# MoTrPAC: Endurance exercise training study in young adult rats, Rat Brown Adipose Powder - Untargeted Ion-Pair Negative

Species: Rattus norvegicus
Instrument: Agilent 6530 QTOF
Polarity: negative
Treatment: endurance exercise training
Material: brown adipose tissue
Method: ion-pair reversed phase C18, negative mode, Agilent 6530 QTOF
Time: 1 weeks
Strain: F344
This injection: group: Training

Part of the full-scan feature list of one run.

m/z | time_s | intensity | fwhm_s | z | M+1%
334.081 | 80 | 6.9e3 | 5 | - | -
1051.945 | 80 | 6.2e3 | 3 | - | -
426.131 | 80 | 5.8e3 | 5 | - | -
454.137 | 80 | 5.8e3 | 4 | - | -
174.089 | 80 | 5.2e3 | 5 | - | -
523.270 | 80 | 4.8e3 | 4 | - | -
1051.064 | 80 | 3.8e3 | 3 | - | -
131.082 | 80 | 3.8e3 | 6 | - | -
472.177 | 80 | 3.6e3 | 4 | - | -
664.212 | 80 | 2.9e3 | 4 | - | -
327.125 | 81 | 9.3e3 | 4 | 1 | 33
396.121 | 81 | 9.3e3 | 4 | - | -
283.114 | 81 | 7.1e3 | 5 | - | -
333.180 | 81 | 6.0e3 | 4 | - | -
189.089 | 81 | 5.0e3 | 5 | - | -
277.059 | 81 | 4.8e3 | 5 | - | -
345.099 | 81 | 3.3e3 | 5 | - | -
478.111 | 81 | 3.0e3 | 6 | - | -
157.037 | 81 | 2.6e3 | 4 | - | -
556.212 | 82 | 7.2e3 | 4 | - | -
114.057 | 82 | 4.3e3 | 4 | - | -
139.985 | 82 | 2.5e3 | 6 | - | -
119.036 | 82 | 2.4e3 | 7 | - | -
59.015 | 83 | 9.2e3 | 18 | - | -
98.008 | 83 | 8.8e3 | 4 | - | -
169.009 | 83 | 3.7e3 | 4 | - | -
271.106 | 83 | 3.2e3 | 7 | - | -
255.111 | 84 | 1.2e4 | 4 | - | -
552.168 | 84 | 1.1e4 | 3 | - | -
307.074 | 84 | 8.1e3 | 6 | - | -
594.213 | 84 | 7.0e3 | 4 | - | -
425.146 | 84 | 6.7e3 | 6 | - | -
735.232 | 84 | 6.2e3 | 5 | - | -
280.141 | 84 | 4.4e3 | 4 | - | -
496.193 | 84 | 3.4e3 | 4 | - | -
918.299 | 84 | 2.9e3 | 5 | - | -
293.064 | 84 | 2.2e3 | 4 | - | -
304.079 | 84 | 2.2e3 | 5 | - | -
464.098 | 85 | 1.2e4 | 5 | - | -
506.144 | 85 | 7.2e3 | 14 | - | -
689.210 | 85 | 6.4e3 | 13 | - | -
693.185 | 85 | 4.1e3 | 4 | - | -
448.094 | 85 | 4.0e3 | 8 | - | -
103.041 | 85 | 3.7e3 | 4 | - | -
214.182 | 85 | 3.6e3 | 11 | - | -
637.215 | 85 | 3.6e3 | 6 | - | -
608.212 | 85 | 3.6e3 | 5 | - | -
482.204 | 85 | 3.1e3 | 5 | - | -
352.022 | 85 | 2.9e3 | 4 | - | -
876.253 | 85 | 2.8e3 | 4 | - | -
971.250 | 85 | 2.5e3 | 7 | - | -
304.155 | 85 | 2.4e3 | 5 | - | -
279.074 | 86 | 7.7e3 | 10 | - | -
121.089 | 86 | 7.0e3 | 7 | - | -
406.150 | 86 | 5.4e3 | 6 | 1 | 24
211.002 | 86 | 4.0e3 | 6 | - | -
830.230 | 86 | 4.0e3 | 5 | - | -
383.099 | 86 | 3.6e3 | 5 | - | -
611.144 | 86 | 3.4e3 | 10 | - | -
430.092 | 86 | 2.8e3 | 4 | - | -
255.133 | 87 | 1.0e4 | 6 | - | -
198.075 | 87 | 9.0e3 | 10 | - | -
349.092 | 87 | 5.3e3 | 8 | 1 | 31
296.135 | 87 | 5.1e3 | 10 | - | -
142.999 | 87 | 3.7e3 | 12 | - | -
431.095 | 87 | 3.5e3 | 9 | - | -
320.075 | 87 | 3.3e3 | 16 | - | -
418.137 | 87 | 2.6e3 | 8 | - | -
294.031 | 87 | 2.5e3 | 10 | - | -
355.059 | 87 | 2.5e3 | 12 | - | -
239.115 | 87 | 2.5e3 | 16 | - | -
295.048 | 87 | 2.2e3 | 7 | - | -
331.119 | 88 | 5.2e3 | 8 | - | -
99.009 | 88 | 4.5e3 | 10 | - | -
356.066 | 88 | 3.9e3 | 9 | - | -
111.009 | 88 | 3.0e3 | 7 | - | -
346.059 | 88 | 2.5e3 | 19 | - | -
412.119 | 88 | 2.3e3 | 8 | - | -
343.162 | 88 | 2.2e3 | 6 | - | -
274.061 | 89 | 7.2e3 | 10 | - | -
292.034 | 89 | 4.0e3 | 12 | - | -
413.124 | 89 | 3.1e3 | 7 | - | -
232.013 | 89 | 2.8e3 | 10 | - | -
173.010 | 90 | 7.4e3 | 12 | - | -
112.988 | 90 | 4.2e3 | 10 | - | -
129.020 | 91 | 4.4e3 | 12 | - | -
313.012 | 91 | 2.5e3 | 10 | - | -
314.028 | 92 | 5.0e3 | 16 | - | -
669.145 | 93 | 3.7e3 | 14 | - | -
852.212 | 93 | 2.8e3 | 13 | 1 | 36
507.147 | 93 | 2.4e3 | 9 | - | -
647.164 | 94 | 5.8e3 | 14 | - | -
222.015 | 95 | 5.7e3 | 16 | - | -
788.183 | 95 | 4.0e3 | 8 | - | -
993.229 | 95 | 2.6e3 | 7 | - | -
405.081 | 95 | 2.5e3 | 16 | - | -
281.031 | 96 | 8.7e3 | 8 | - | -
605.117 | 96 | 4.2e3 | 9 | 1 | 27
627.098 | 96 | 3.7e3 | 17 | - | -
826.134 | 96 | 2.2e3 | 7 | 1 | 45
